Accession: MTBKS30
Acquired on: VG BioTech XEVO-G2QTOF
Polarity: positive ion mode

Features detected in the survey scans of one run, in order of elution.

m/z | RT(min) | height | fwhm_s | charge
650.190 | 5.37 | 7.3e2 | 3 | -
484.217 | 5.37 | 3.7e2 | 1 | -
112.016 | 5.37 | 3.6e2 | 3 | -
185.155 | 5.38 | 4.5e2 | 1 | -
185.151 | 5.38 | 4.5e2 | 2 | 1
610.158 | 5.38 | 5.3e2 | 2 | -
169.976 | 5.39 | 3.0e2 | 2 | -
579.190 | 5.39 | 3.6e2 | 1 | -
155.106 | 5.39 | 3.6e2 | 3 | -
442.260 | 5.39 | 3.0e2 | 1 | -
167.143 | 5.39 | 3.6e2 | 3 | -
169.979 | 5.39 | 2.9e2 | 1 | -
185.154 | 5.40 | 3.7e2 | 1 | -
509.189 | 5.40 | 3.6e2 | 1 | -
579.177 | 5.40 | 3.5e2 | 2 | -
112.017 | 5.40 | 4.4e2 | 1 | -
130.966 | 5.41 | 3.2e2 | 4 | -
128.949 | 5.41 | 3.6e2 | 0 | -
110.019 | 5.41 | 4.3e2 | 3 | -
511.191 | 5.42 | 4.9e2 | 1 | -
169.976 | 5.43 | 3.2e2 | 3 | -
592.157 | 5.43 | 4.2e2 | 1 | -
579.185 | 5.43 | 7.9e2 | 1 | -
510.192 | 5.44 | 4.1e2 | 1 | -
110.018 | 5.44 | 3.1e2 | 1 | -
137.128 | 5.44 | 4.4e2 | 1 | -
567.225 | 5.45 | 4.3e2 | 1 | -
366.022 | 5.45 | 4.3e2 | 2 | -
639.200 | 5.45 | 5.2e2 | 1 | -
317.196 | 5.45 | 4.8e2 | 2 | -
579.205 | 5.45 | 3.1e2 | 1 | -
295.102 | 5.45 | 8.1e2 | 2 | 1
579.188 | 5.45 | 4.9e2 | 1 | -
471.224 | 5.45 | 2.9e2 | 1 | -
492.274 | 5.45 | 3.1e2 | 1 | -
467.259 | 5.45 | 5.5e2 | 1 | -
591.144 | 5.46 | 5.7e2 | 1 | -
555.134 | 5.46 | 3.1e2 | 1 | -
639.183 | 5.46 | 5.1e2 | 1 | 1
627.176 | 5.46 | 4.7e2 | 1 | -
295.093 | 5.46 | 4.1e2 | 1 | -
546.214 | 5.46 | 4.7e2 | 1 | -
169.084 | 5.46 | 4.6e2 | 2 | -
155.108 | 5.46 | 3.8e2 | 2 | -
547.196 | 5.46 | 3.4e2 | 1 | -
607.163 | 5.46 | 4.6e2 | 1 | -
583.211 | 5.46 | 3.2e2 | 1 | -
309.017 | 5.46 | 3.1e2 | 2 | -
567.206 | 5.47 | 7.3e2 | 3 | -
593.180 | 5.47 | 5.4e2 | 1 | -
169.088 | 5.47 | 3.1e2 | 1 | -
555.143 | 5.47 | 3.6e2 | 1 | -
547.213 | 5.47 | 3.0e2 | 1 | -
557.132 | 5.48 | 3.6e2 | 1 | 1
169.085 | 5.48 | 3.1e2 | 2 | -
593.173 | 5.48 | 6.2e2 | 1 | -
466.250 | 5.48 | 3.2e2 | 1 | -
763.129 | 5.48 | 3.1e2 | 1 | -
503.210 | 5.48 | 4.0e2 | 3 | -
594.174 | 5.48 | 2.9e2 | 1 | -
547.200 | 5.49 | 6.5e2 | 1 | 1
1170.385 | 5.49 | 2.9e2 | 1 | -
1171.365 | 5.49 | 3.3e2 | 2 | -
511.184 | 5.49 | 5.5e2 | 4 | 1
763.139 | 5.49 | 3.8e2 | 1 | 1
568.202 | 5.50 | 4.1e2 | 1 | -
568.223 | 5.50 | 8.2e2 | 1 | -
593.183 | 5.50 | 4.5e2 | 1 | -
1053.344 | 5.50 | 4.0e2 | 1 | -
137.135 | 5.50 | 2.9e2 | 0 | -
547.207 | 5.50 | 7.2e2 | 1 | -
1133.343 | 5.50 | 3.0e2 | 1 | -
500.204 | 5.50 | 3.0e2 | 1 | -
1251.287 | 5.50 | 6.6e2 | 2 | 1
1290.347 | 5.50 | 3.4e2 | 1 | -
513.208 | 5.50 | 3.1e2 | 1 | -
1071.389 | 5.50 | 5.0e2 | 2 | -
628.159 | 5.50 | 4.5e2 | 3 | -
667.204 | 5.50 | 3.9e2 | 1 | -
569.224 | 5.50 | 3.3e2 | 1 | -
1290.309 | 5.50 | 3.0e2 | 0 | -
1054.406 | 5.51 | 3.2e2 | 2 | -
1054.374 | 5.51 | 6.7e2 | 1 | -
765.120 | 5.51 | 3.7e2 | 1 | 1
586.227 | 5.51 | 5.3e2 | 2 | -
667.177 | 5.51 | 3.5e2 | 1 | -
1133.314 | 5.51 | 3.4e2 | 2 | -
503.202 | 5.51 | 3.4e2 | 1 | -
628.173 | 5.51 | 3.1e2 | 1 | -
761.115 | 5.51 | 3.0e2 | 1 | -
1054.345 | 5.51 | 2.9e2 | 1 | -
481.189 | 5.51 | 3.0e2 | 1 | -
607.137 | 5.52 | 5.5e2 | 1 | -
1053.403 | 5.52 | 4.4e2 | 2 | -
137.131 | 5.52 | 3.2e2 | 1 | -
1053.358 | 5.52 | 7.1e2 | 1 | -
1251.328 | 5.52 | 8.1e2 | 3 | -
163.038 | 5.52 | 3.0e2 | 2 | -
530.192 | 5.52 | 4.9e2 | 1 | -
1252.316 | 5.52 | 3.5e2 | 2 | -
1169.314 | 5.52 | 6.7e2 | 1 | -
1133.326 | 5.52 | 2.9e2 | 2 | -
547.218 | 5.53 | 5.3e2 | 1 | -
763.115 | 5.53 | 3.6e2 | 3 | -
530.205 | 5.53 | 4.2e2 | 1 | -
1071.365 | 5.53 | 3.5e2 | 2 | -
500.192 | 5.53 | 3.3e2 | 1 | -
481.222 | 5.54 | 3.6e2 | 3 | -
566.198 | 5.54 | 3.4e2 | 1 | -
667.170 | 5.54 | 2.9e2 | 1 | -
1053.375 | 5.54 | 5.8e2 | 2 | -
763.144 | 5.54 | 3.3e2 | 1 | -
608.145 | 5.54 | 6.6e2 | 1 | -
628.171 | 5.54 | 3.9e2 | 1 | -
1154.318 | 5.54 | 2.9e2 | 1 | -
1250.335 | 5.55 | 7.7e2 | 1 | -
547.199 | 5.55 | 6.7e2 | 2 | -
621.195 | 5.55 | 4.3e2 | 1 | -
568.203 | 5.55 | 4.3e2 | 1 | -
503.206 | 5.55 | 3.9e2 | 1 | -
667.207 | 5.55 | 3.7e2 | 1 | -
1250.263 | 5.55 | 3.4e2 | 1 | -
765.125 | 5.55 | 3.3e2 | 2 | -
1154.348 | 5.55 | 3.2e2 | 1 | -
1152.378 | 5.56 | 7.0e2 | 1 | -
761.132 | 5.56 | 3.7e2 | 1 | -
608.156 | 5.56 | 6.3e2 | 1 | -
547.223 | 5.56 | 3.4e2 | 1 | -
628.162 | 5.56 | 3.5e2 | 1 | -
608.150 | 5.57 | 6.6e2 | 1 | -
568.222 | 5.57 | 5.3e2 | 1 | -
627.187 | 5.57 | 3.8e2 | 1 | -
1249.280 | 5.57 | 5.0e2 | 1 | -
1251.311 | 5.57 | 3.4e2 | 0 | -
1152.315 | 5.58 | 4.3e2 | 1 | -
1250.338 | 5.58 | 3.2e2 | 1 | -
763.120 | 5.58 | 5.8e2 | 1 | -
1151.366 | 5.58 | 5.3e2 | 1 | -
163.038 | 5.58 | 2.9e2 | 2 | -
547.204 | 5.58 | 5.4e2 | 1 | -
1169.367 | 5.58 | 3.3e2 | 1 | -
1151.340 | 5.58 | 6.2e2 | 1 | -
511.195 | 5.58 | 3.5e2 | 1 | -
510.192 | 5.59 | 3.7e2 | 1 | -
565.226 | 5.59 | 3.6e2 | 1 | -
112.017 | 5.59 | 3.3e2 | 2 | -
666.170 | 5.59 | 5.0e2 | 3 | -
579.187 | 5.59 | 4.0e2 | 2 | -
529.222 | 5.59 | 3.2e2 | 1 | 1
529.212 | 5.59 | 6.8e2 | 1 | -
565.217 | 5.60 | 6.4e2 | 2 | -
465.191 | 5.60 | 4.7e2 | 1 | -
511.204 | 5.60 | 4.3e2 | 1 | -
546.213 | 5.61 | 5.5e2 | 1 | -
112.015 | 5.61 | 2.9e2 | 1 | -
511.195 | 5.61 | 4.6e2 | 1 | -
579.202 | 5.61 | 4.4e2 | 2 | 1
509.172 | 5.61 | 5.2e2 | 1 | -
158.956 | 5.61 | 4.6e2 | 2 | -
529.207 | 5.62 | 5.2e2 | 1 | -
169.085 | 5.62 | 6.4e2 | 3 | -
565.210 | 5.62 | 4.2e2 | 1 | -
509.186 | 5.62 | 3.3e2 | 1 | -
545.214 | 5.63 | 4.5e2 | 1 | -
130.966 | 5.63 | 3.3e2 | 4 | -
511.204 | 5.63 | 3.4e2 | 1 | -
674.230 | 5.63 | 3.7e2 | 2 | -
579.179 | 5.63 | 4.6e2 | 2 | -
674.242 | 5.63 | 3.1e2 | 1 | -
579.206 | 5.64 | 5.0e2 | 1 | -
1290.150 | 5.64 | 3.6e2 | 1 | -
110.019 | 5.64 | 3.7e2 | 5 | -
579.189 | 5.65 | 6.6e2 | 1 | -
128.950 | 5.65 | 3.3e2 | 2 | -
589.255 | 5.65 | 4.5e2 | 2 | -
1289.813 | 5.65 | 4.3e2 | 1 | -
1289.528 | 5.65 | 2.9e2 | 1 | 1
1290.199 | 5.65 | 3.8e2 | 2 | -
588.243 | 5.66 | 4.0e2 | 0 | -
1291.150 | 5.66 | 3.3e2 | 1 | -
1290.810 | 5.67 | 3.1e2 | 1 | -
1289.851 | 5.67 | 4.7e2 | 1 | -
1289.144 | 5.67 | 2.9e2 | 1 | 1
589.268 | 5.67 | 3.8e2 | 1 | -
139.114 | 5.67 | 3.1e2 | 1 | -
545.207 | 5.67 | 3.9e2 | 1 | -
609.158 | 5.67 | 2.9e2 | 2 | -
491.161 | 5.68 | 4.3e2 | 1 | -
588.279 | 5.68 | 3.7e2 | 1 | -
512.206 | 5.68 | 3.2e2 | 1 | -
625.168 | 5.68 | 5.7e2 | 1 | -
607.157 | 5.68 | 3.4e2 | 1 | -
130.966 | 5.68 | 3.9e2 | 3 | -
1290.511 | 5.68 | 3.7e2 | 2 | -
595.184 | 5.69 | 3.5e2 | 0 | -
565.137 | 5.69 | 5.8e2 | 1 | -
463.183 | 5.69 | 4.0e2 | 1 | -
565.157 | 5.70 | 6.8e2 | 1 | -
549.235 | 5.70 | 5.7e2 | 1 | -
492.189 | 5.70 | 3.0e2 | 1 | -
312.573 | 5.70 | 3.0e2 | 3 | -
303.585 | 5.70 | 3.6e2 | 1 | -
463.192 | 5.70 | 3.6e2 | 0 | -
463.174 | 5.70 | 4.2e2 | 2 | -
567.166 | 5.71 | 4.2e2 | 1 | -
110.021 | 5.71 | 3.7e2 | 2 | -
550.223 | 5.71 | 2.9e2 | 1 | -
549.212 | 5.71 | 8.0e2 | 3 | -
333.089 | 5.71 | 4.0e2 | 4 | -
531.209 | 5.71 | 5.0e2 | 1 | -
325.092 | 5.71 | 4.5e2 | 2 | -
503.199 | 5.71 | 3.2e2 | 0 | -
544.207 | 5.71 | 4.0e2 | 3 | -
110.019 | 5.71 | 3.4e2 | 0 | -
565.148 | 5.72 | 5.9e2 | 2 | 1
602.317 | 5.72 | 3.5e2 | 3 | 1
169.977 | 5.74 | 3.7e2 | 3 | -
110.020 | 5.75 | 4.5e2 | 2 | -
606.227 | 5.76 | 5.9e2 | 1 | -
504.204 | 5.76 | 6.6e2 | 2 | -
449.235 | 5.77 | 3.9e2 | 4 | -
504.219 | 5.77 | 5.5e2 | 1 | -
547.210 | 5.77 | 6.1e2 | 1 | -
606.248 | 5.77 | 3.5e2 | 1 | -
690.233 | 5.77 | 4.1e2 | 2 | -
511.187 | 5.77 | 3.9e2 | 1 | -
110.020 | 5.78 | 4.5e2 | 3 | -
186.954 | 5.78 | 3.0e2 | 2 | -
598.201 | 5.78 | 7.2e2 | 1 | 1
112.018 | 5.78 | 6.9e2 | 7 | -
111.521 | 5.78 | 2.9e2 | 2 | -
529.211 | 5.78 | 3.5e2 | 1 | -
431.216 | 5.79 | 3.3e2 | 1 | -
511.205 | 5.79 | 3.2e2 | 2 | -
139.989 | 5.79 | 3.0e2 | 1 | -
431.226 | 5.80 | 3.5e2 | 1 | -
128.950 | 5.80 | 3.5e2 | 3 | -
503.218 | 5.81 | 4.3e2 | 1 | 1
547.198 | 5.82 | 4.0e2 | 2 | -
529.207 | 5.82 | 6.4e2 | 1 | -
158.962 | 5.82 | 6.4e2 | 1 | -
1139.380 | 5.82 | 4.1e2 | 1 | -
532.218 | 5.82 | 3.6e2 | 1 | -
597.189 | 5.83 | 7.6e2 | 1 | -
503.230 | 5.83 | 2.9e2 | 1 | -
503.211 | 5.83 | 7.0e2 | 3 | -
503.202 | 5.83 | 5.4e2 | 1 | 1
612.153 | 5.83 | 3.3e2 | 1 | -
1021.370 | 5.83 | 3.3e2 | 1 | -
651.202 | 5.84 | 6.8e2 | 1 | -
598.196 | 5.84 | 3.7e2 | 1 | -
609.109 | 5.84 | 3.4e2 | 1 | -
485.201 | 5.84 | 7.3e2 | 1 | -
747.136 | 5.84 | 6.5e2 | 1 | 1
567.225 | 5.84 | 3.2e2 | 2 | -
747.148 | 5.84 | 7.0e2 | 1 | -
1218.314 | 5.84 | 4.7e2 | 1 | -
513.190 | 5.84 | 3.4e2 | 1 | -
570.234 | 5.85 | 3.1e2 | 1 | -
1219.323 | 5.85 | 5.0e2 | 2 | 1
509.184 | 5.85 | 4.9e2 | 3 | 1
563.196 | 5.85 | 3.8e2 | 1 | -
513.203 | 5.85 | 5.2e2 | 1 | -
1217.292 | 5.85 | 5.2e2 | 1 | -
1040.405 | 5.85 | 3.9e2 | 1 | -
745.139 | 5.86 | 3.1e2 | 3 | -
1122.365 | 5.86 | 2.9e2 | 1 | -
1022.402 | 5.86 | 5.8e2 | 1 | -
1021.419 | 5.86 | 4.6e2 | 1 | -
747.125 | 5.86 | 4.2e2 | 1 | -
493.187 | 5.86 | 5.7e2 | 2 | -
552.226 | 5.86 | 3.2e2 | 2 | -
1218.328 | 5.86 | 6.7e2 | 2 | -
1219.346 | 5.87 | 4.2e2 | 3 | 1
1039.413 | 5.87 | 7.2e2 | 2 | -
1140.398 | 5.87 | 4.9e2 | 1 | -
591.160 | 5.87 | 5.5e2 | 2 | -
1141.383 | 5.87 | 3.6e2 | 3 | -
749.140 | 5.87 | 3.6e2 | 2 | -
591.151 | 5.87 | 3.2e2 | 2 | -
459.168 | 5.88 | 7.8e2 | 3 | -
1040.387 | 5.88 | 4.4e2 | 4 | -
532.195 | 5.88 | 3.2e2 | 1 | -
513.199 | 5.88 | 5.3e2 | 1 | -
1022.427 | 5.88 | 2.9e2 | 1 | -
1217.294 | 5.88 | 6.4e2 | 1 | -
493.179 | 5.89 | 4.2e2 | 1 | -
1219.299 | 5.89 | 3.6e2 | 1 | -
612.197 | 5.89 | 4.4e2 | 1 | -
459.160 | 5.89 | 5.3e2 | 2 | -
745.125 | 5.89 | 2.9e2 | 1 | -
1022.388 | 5.89 | 6.6e2 | 2 | -
153.127 | 5.89 | 3.7e2 | 3 | -
749.129 | 5.89 | 5.2e2 | 3 | -
747.140 | 5.90 | 7.3e2 | 4 | -
1121.352 | 5.90 | 6.7e2 | 1 | -
531.197 | 5.90 | 6.0e2 | 1 | -
591.152 | 5.91 | 3.6e2 | 2 | -
1140.378 | 5.91 | 4.3e2 | 2 | -
485.193 | 5.91 | 4.3e2 | 1 | -
1140.344 | 5.91 | 3.3e2 | 1 | -
169.088 | 5.92 | 4.1e2 | 1 | -
1218.300 | 5.92 | 2.9e2 | 1 | -
485.214 | 5.92 | 6.5e2 | 1 | -
652.192 | 5.92 | 2.9e2 | 0 | -
1021.376 | 5.92 | 5.0e2 | 1 | -
493.195 | 5.92 | 3.0e2 | 2 | -
459.172 | 5.93 | 2.9e2 | 1 | -
749.133 | 5.93 | 4.4e2 | 1 | 1
530.217 | 5.93 | 5.0e2 | 1 | -
169.085 | 5.93 | 4.0e2 | 2 | -
531.213 | 5.93 | 5.2e2 | 1 | -
153.128 | 5.93 | 3.1e2 | 2 | -
567.215 | 5.93 | 3.8e2 | 2 | -
530.207 | 5.93 | 3.5e2 | 1 | -
110.021 | 5.93 | 3.2e2 | 1 | -
909.439 | 5.94 | 4.6e2 | 1 | 1
651.185 | 5.94 | 4.3e2 | 1 | -
529.201 | 5.94 | 7.1e2 | 1 | -
661.388 | 5.94 | 3.7e2 | 0 | -
163.038 | 5.94 | 3.3e2 | 1 | -
564.191 | 5.94 | 3.1e2 | 1 | -
203.182 | 5.94 | 3.0e2 | 1 | -
643.380 | 5.95 | 5.4e2 | 2 | 1
745.160 | 5.95 | 3.0e2 | 1 | -
612.177 | 5.95 | 3.8e2 | 2 | -
1137.387 | 5.95 | 7.4e2 | 1 | -
110.022 | 5.95 | 3.1e2 | 1 | -
459.165 | 5.95 | 3.0e2 | 0 | -
564.202 | 5.96 | 5.7e2 | 2 | -
565.204 | 5.96 | 4.1e2 | 2 | 1
909.466 | 5.96 | 3.6e2 | 1 | -
909.450 | 5.96 | 4.2e2 | 2 | -
529.213 | 5.96 | 3.2e2 | 1 | -
512.196 | 5.97 | 5.7e2 | 0 | -
601.302 | 5.97 | 7.3e2 | 1 | -
484.194 | 5.97 | 4.0e2 | 2 | -
130.967 | 5.97 | 3.1e2 | 2 | -
484.203 | 5.98 | 6.9e2 | 1 | -
511.187 | 5.98 | 4.1e2 | 1 | -
110.020 | 5.99 | 3.9e2 | 3 | -
158.961 | 5.99 | 7.0e2 | 5 | -
511.195 | 6.00 | 6.8e2 | 1 | -
565.212 | 6.00 | 2.9e2 | 3 | -
572.258 | 6.00 | 5.0e2 | 1 | -
610.153 | 6.01 | 4.2e2 | 1 | -
564.196 | 6.01 | 5.1e2 | 1 | -
511.190 | 6.01 | 7.1e2 | 1 | -
570.233 | 6.02 | 3.1e2 | 1 | -
610.161 | 6.02 | 3.6e2 | 1 | -
600.309 | 6.02 | 3.5e2 | 1 | -
570.248 | 6.02 | 2.9e2 | 1 | -
90.506 | 6.02 | 3.9e2 | 0 | -
563.214 | 6.03 | 5.9e2 | 2 | -
511.205 | 6.03 | 5.0e2 | 1 | -
572.246 | 6.03 | 7.5e2 | 1 | -
112.020 | 6.03 | 3.3e2 | 1 | -
566.153 | 6.03 | 4.7e2 | 2 | -
1070.402 | 6.03 | 3.1e2 | 1 | -
545.213 | 6.04 | 7.5e2 | 2 | -
573.252 | 6.04 | 4.3e2 | 1 | -
483.205 | 6.04 | 5.1e2 | 1 | -
133.103 | 6.04 | 2.9e2 | 1 | -
572.261 | 6.04 | 4.9e2 | 0 | -
151.113 | 6.05 | 5.4e2 | 1 | -
565.181 | 6.05 | 4.0e2 | 1 | -
212.139 | 6.05 | 3.9e2 | 1 | -
193.123 | 6.05 | 7.4e2 | 3 | -
163.040 | 6.05 | 3.2e2 | 1 | -
303.565 | 6.05 | 3.0e2 | 1 | -
303.570 | 6.05 | 2.9e2 | 1 | -
510.176 | 6.06 | 7.4e2 | 1 | -
151.111 | 6.06 | 4.1e2 | 4 | -
133.100 | 6.06 | 3.2e2 | 3 | -
169.975 | 6.07 | 3.1e2 | 1 | -
130.965 | 6.08 | 3.4e2 | 3 | -
483.199 | 6.08 | 3.3e2 | 2 | -
111.520 | 6.09 | 3.7e2 | 1 | -
110.019 | 6.09 | 4.3e2 | 4 | -
609.173 | 6.10 | 4.2e2 | 1 | -
609.157 | 6.12 | 5.1e2 | 1 | -
609.183 | 6.12 | 2.9e2 | 1 | -
169.978 | 6.13 | 3.2e2 | 2 | -
497.223 | 6.14 | 3.4e2 | 1 | -
532.253 | 6.14 | 5.0e2 | 2 | -
560.274 | 6.15 | 4.1e2 | 1 | -
553.187 | 6.16 | 3.7e2 | 3 | -
515.222 | 6.16 | 4.1e2 | 3 | 1
497.220 | 6.17 | 5.0e2 | 2 | -
511.185 | 6.17 | 2.9e2 | 1 | -
553.173 | 6.18 | 3.8e2 | 1 | -
560.283 | 6.18 | 3.8e2 | 2 | -
226.184 | 6.19 | 3.3e2 | 1 | -
493.191 | 6.19 | 3.0e2 | 1 | -
226.179 | 6.19 | 3.8e2 | 1 | -
511.194 | 6.19 | 7.3e2 | 1 | 1
169.978 | 6.19 | 3.7e2 | 1 | -
532.254 | 6.19 | 3.4e2 | 1 | -
110.021 | 6.20 | 4.4e2 | 2 | -
609.170 | 6.20 | 3.0e2 | 1 | -
